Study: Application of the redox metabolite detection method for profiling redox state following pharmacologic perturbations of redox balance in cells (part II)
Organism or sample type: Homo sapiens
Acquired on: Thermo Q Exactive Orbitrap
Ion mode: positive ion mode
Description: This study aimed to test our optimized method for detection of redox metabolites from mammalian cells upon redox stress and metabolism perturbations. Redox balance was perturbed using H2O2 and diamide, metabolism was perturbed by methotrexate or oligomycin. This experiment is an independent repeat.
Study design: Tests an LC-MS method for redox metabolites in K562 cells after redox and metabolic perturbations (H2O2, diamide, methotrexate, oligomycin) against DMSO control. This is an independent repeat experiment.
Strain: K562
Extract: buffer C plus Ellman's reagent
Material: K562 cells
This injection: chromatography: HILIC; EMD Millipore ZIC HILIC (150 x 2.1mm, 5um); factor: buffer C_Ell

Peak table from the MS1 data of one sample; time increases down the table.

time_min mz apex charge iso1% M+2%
5.37 214.099 8.7e4 - - -
5.37 173.128 8.6e4 - - -
5.37 132.310 8.6e4 - - -
5.37 774.633 7.4e4 - - -
5.37 115.075 7.2e4 - - -
5.41 146.165 9.4e5 - - -
5.41 132.108 5.6e5 - - -
5.41 149.023 5.2e5 - - -
5.41 86.099 4.7e5 - - -
5.41 132.143 3.8e5 - - -
5.41 113.107 2.4e5 - - -
5.41 86.100 1.6e5 - - -
5.41 86.117 1.3e5 - - -
5.41 358.197 1.3e5 - - -
5.41 228.122 9.9e4 - - -
5.41 117.091 8.4e4 - - -
5.41 174.127 8.4e4 - - -
5.44 279.158 2.1e5 - - -
5.44 191.164 1.9e5 - - -
5.44 360.362 1.5e5 - - -
5.48 228.097 8.9e5 1 11 -
5.48 121.072 1.9e5 - - -
5.48 805.944 1.7e5 - - -
5.48 205.118 1.7e5 - - -
5.48 372.065 1.2e5 - - -
5.48 772.968 1.2e5 - - -
5.48 251.185 1.2e5 - - -
5.48 444.331 1.1e5 - - -
5.48 235.169 1.0e5 - - -
5.48 137.065 9.6e4 - - -
5.48 163.075 8.2e4 - - -
5.48 167.154 7.2e4 - - -
5.48 90.091 6.4e4 - - -
5.48 570.456 6.3e4 - - -
5.48 89.060 5.3e4 - - -
5.48 357.282 4.9e4 - - -
5.51 85.028 2.4e5 - - -
5.51 320.133 1.6e5 - - -
5.51 219.195 9.5e4 - - -
5.51 128.070 6.0e4 - - -
